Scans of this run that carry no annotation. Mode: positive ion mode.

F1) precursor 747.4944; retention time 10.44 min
148.9983   1000;
747.4942   554;
621.4857   472;
619.4711   456;
745.4761   440;
184.0746   252;
575.5039   221;
599.5034   182;
467.2545   173;
620.4747   170;
597.4902   136;
603.5378   134;
622.4901   134;
577.5225   115;
576.5043   97;
604.5392   86;
600.5098   83;
598.4902   78;
263.2401   63;
195.0041   55;
465.2375   49;
167.0099   47;
578.5223   47;
95.0868   43;
313.2733   39;
623.4963   38;
468.2563   38;
123.1185   36

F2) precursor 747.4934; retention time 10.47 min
148.9987   1000;
747.4934   512;
621.4837   438;
745.4783   358;
619.4694   281;
622.4878   250;
575.5050   204;
184.0747   197;
599.5040   152;
620.4743   128;
597.4855   125;
467.2542   123;
577.5212   122;
603.5406   97;
600.5037   78;
598.4944   67;
576.5068   64;
263.2375   60;
623.4911   54;
604.5419   49;
123.1170   44;
195.0030   42;
573.4913   41;
468.2539   39;
167.0075   35;
578.5270   34;
465.2370   31

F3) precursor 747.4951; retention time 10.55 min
148.9986   1000;
747.4938   653;
621.4845   518;
622.4885   312;
619.4719   259;
745.4771   242;
599.5035   215;
184.0748   174;
467.2538   141;
600.5059   133;
575.5045   113;
620.4727   96;
577.5197   76;
597.4862   63;
623.4982   59;
603.5359   59;
263.2367   58;
167.0097   53;
601.5101   52;
576.5069   51;
468.2603   49;
95.0872   36;
598.4926   33;
485.2661   32;
135.1166   32;
604.5385   30

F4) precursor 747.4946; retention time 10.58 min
148.9985   1000;
747.4928   687;
621.4857   543;
622.4890   250;
599.5046   234;
184.0747   172;
745.4781   154;
619.4706   142;
467.2545   124;
600.5048   110;
575.5022   84;
620.4754   74;
577.5225   70;
263.2378   55;
623.4952   52;
603.5347   51;
601.5084   47;
597.4851   47;
167.0089   44;
485.2657   39;
559.4708   35;
150.0022   32;
576.5110   32;
573.4888   32;
639.4947   31;
604.5376   31

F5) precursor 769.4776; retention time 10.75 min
769.4786   1000;
195.0034   599;
489.2371   128;
184.0764   120;
467.2548   114;
325.2117   107;
767.4642   100;
577.5194   61;
629.5545   57;
578.5244   51;
599.4963   45;
575.5051   42;
576.5161   42;
170.9786   39;
600.5129   38;
585.4943   35;
326.2168   33;
597.4799   31;
331.2611   29;
490.2347   27;
468.2614   26;
598.4914   25;
196.0077   24;
707.4689   24;
630.5712   23;
573.4868   22;
586.4910   21

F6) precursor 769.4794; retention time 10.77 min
769.4783   1000;
195.0041   469;
325.2126   159;
184.0730   156;
489.2379   119;
577.5193   117;
767.4597   86;
467.2555   86;
629.5508   38;
575.5106   36;
335.2594   34;
599.5035   34;
170.9829   30;
597.4819   28;
490.2383   27;
578.5276   25;
585.4961   24;
468.2563   24;
630.5520   21;
95.0867   21;
159.1174   20;
600.5041   20;
263.2384   18

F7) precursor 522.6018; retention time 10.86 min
522.5980   1000;
520.4775   36

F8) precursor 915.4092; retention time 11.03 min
747.4929   1000;
748.4989   417;
621.4859   391;
148.9986   375;
591.2593   137;
622.4897   137;
599.5010   134;
769.4711   123;
749.5005   103;
600.5092   72;
623.4937   60;
592.2586   60;
467.2565   54;
637.3008   53;
869.5657   42;
770.4791   41;
638.3027   32

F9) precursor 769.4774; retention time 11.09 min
769.4761   1000;
195.0035   155;
325.2117   144;
489.2363   137;
467.2542   118;
262.2548   80;
326.2165   64;
184.0742   47;
170.9807   47;
599.5004   40;
767.4661   39;
468.2589   39;
572.5375   28;
490.2387   24;
433.2057   19;
280.2665   18;
263.2577   17;
590.5510   16;
577.5163   16;
575.5028   15;
629.5495   15;
573.5389   14;
331.2610   12;
600.5129   11;
752.5952   10;
597.4846   9

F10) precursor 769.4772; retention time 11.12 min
769.4763   1000;
489.2372   159;
325.2131   145;
195.0037   143;
467.2562   98;
184.0739   61;
170.9805   46;
599.5065   37;
767.5214   33;
326.2148   28;
468.2640   20;
577.5166   17;
313.2750   16;
490.2403   15;
337.2766   14;
767.4686   13;
575.5109   13;
263.2379   11;
185.0842   10;
433.2083   10;
507.2401   10;
578.5194   10;
576.5233   9

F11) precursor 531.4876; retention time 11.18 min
531.4856   1000;
529.4261   74;
160.0721   67;
177.1052   59;
160.0947   55;
381.8011   50;
161.0784   48

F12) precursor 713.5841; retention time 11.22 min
317.2112   1000;
713.5869   899;
318.2131   107;
573.4954   35

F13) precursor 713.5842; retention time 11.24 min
317.2096   1000;
713.5842   925;
318.2123   165;
711.5636   40;
573.4752   39

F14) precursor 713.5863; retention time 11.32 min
317.2109   1000;
713.5860   880;
318.2126   195;
319.2139   33

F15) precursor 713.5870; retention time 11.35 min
317.2101   1000;
713.5853   888;
318.2143   163

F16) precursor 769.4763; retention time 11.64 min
769.4748   1000;
325.2121   127;
489.2352   127;
467.2527   102;
195.0041   58;
170.9802   43;
468.2574   35;
326.2152   33;
490.2431   31;
184.0745   18;
767.4698   14;
599.5069   10;
433.2137   9;
124.9378   9;
507.2442   8;
211.0085   7;
327.2133   7

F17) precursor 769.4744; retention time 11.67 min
769.4766   1000;
325.2124   135;
489.2364   121;
467.2536   89;
490.2388   35;
170.9794   31;
195.0051   29;
468.2556   17;
326.2150   16;
184.0716   14;
767.4679   11;
433.1998   8;
507.2402   7;
577.5187   7;
327.2230   7;
461.1982   6

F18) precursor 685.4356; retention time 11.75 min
685.4361   1000

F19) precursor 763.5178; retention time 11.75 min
101.0720   1000;
184.0748   113;
325.2099   95;
102.0730   89;
489.2338   68;
59.0638   49;
467.2530   43;
98.0700   30

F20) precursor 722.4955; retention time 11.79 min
685.4376   1000;
599.5046   269;
686.4417   260;
551.3272   107;
607.3920   81;
600.5073   81;
495.2683   70;
663.4514   61;
148.9999   49;
263.2372   45;
608.3956   42;
337.2785   40;
496.2677   33;
664.4603   33

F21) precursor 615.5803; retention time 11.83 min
615.5792   1000;
613.4866   17

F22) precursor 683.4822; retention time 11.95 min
615.4969   1000;
616.5017   400;
617.5047   51;
615.5745   46

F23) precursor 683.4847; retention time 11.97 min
615.4958   1000;
616.4991   507;
617.5057   54

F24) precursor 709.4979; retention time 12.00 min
641.5122   1000;
642.5154   391;
643.5175   100

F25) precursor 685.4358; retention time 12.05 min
615.4974   1000;
685.4347   544;
616.4968   304;
617.5038   71

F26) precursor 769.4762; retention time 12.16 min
769.4763   1000;
325.2122   144;
489.2362   127;
467.2532   85;
170.9792   38;
490.2402   36;
326.2173   33;
468.2572   26;
195.0030   23;
491.2487   11;
767.4563   8;
433.2103   7;
461.2077   6;
469.2633   6

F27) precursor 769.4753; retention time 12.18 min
769.4760   1000;
325.2119   153;
489.2361   139;
467.2539   96;
170.9806   46;
326.2197   38;
490.2394   35;
468.2577   19;
767.4573   15;
195.0059   15;
433.2102   12;
507.2434   11;
184.0736   11;
146.9862   8;
124.9387   8;
469.2589   6;
491.2337   6;
600.5055   5

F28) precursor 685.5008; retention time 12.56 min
617.5130   1000;
618.5156   396;
619.5173   45;
301.2146   42;
682.5770   32

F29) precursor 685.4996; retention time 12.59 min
617.5128   1000;
618.5143   423;
619.5176   112

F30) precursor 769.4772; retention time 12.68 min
769.4755   1000;
489.2323   116;
325.2141   99;
467.2549   96;
490.2347   48;
326.2165   40;
170.9805   25;
195.0011   24;
468.2553   22;
767.4731   15;
184.0744   13;
433.2071   13;
461.2043   11

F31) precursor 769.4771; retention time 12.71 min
769.4763   1000;
489.2343   122;
325.2113   116;
467.2526   93;
170.9771   35;
468.2658   34;
326.2186   29;
490.2338   25;
195.0049   24

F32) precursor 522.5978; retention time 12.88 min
522.5966   1000;
283.2655   189;
270.2802   159;
382.3368   46;
271.2815   38;
298.3477   38

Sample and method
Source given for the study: food metagenome
MS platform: maXis
Study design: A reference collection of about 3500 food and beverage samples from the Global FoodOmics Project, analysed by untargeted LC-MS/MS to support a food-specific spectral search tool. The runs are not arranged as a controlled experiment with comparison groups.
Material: food and beverage
Extract: ethanol
Method: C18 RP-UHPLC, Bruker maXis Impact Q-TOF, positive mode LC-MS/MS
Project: Global Foodomics dataset 3500
MassIVE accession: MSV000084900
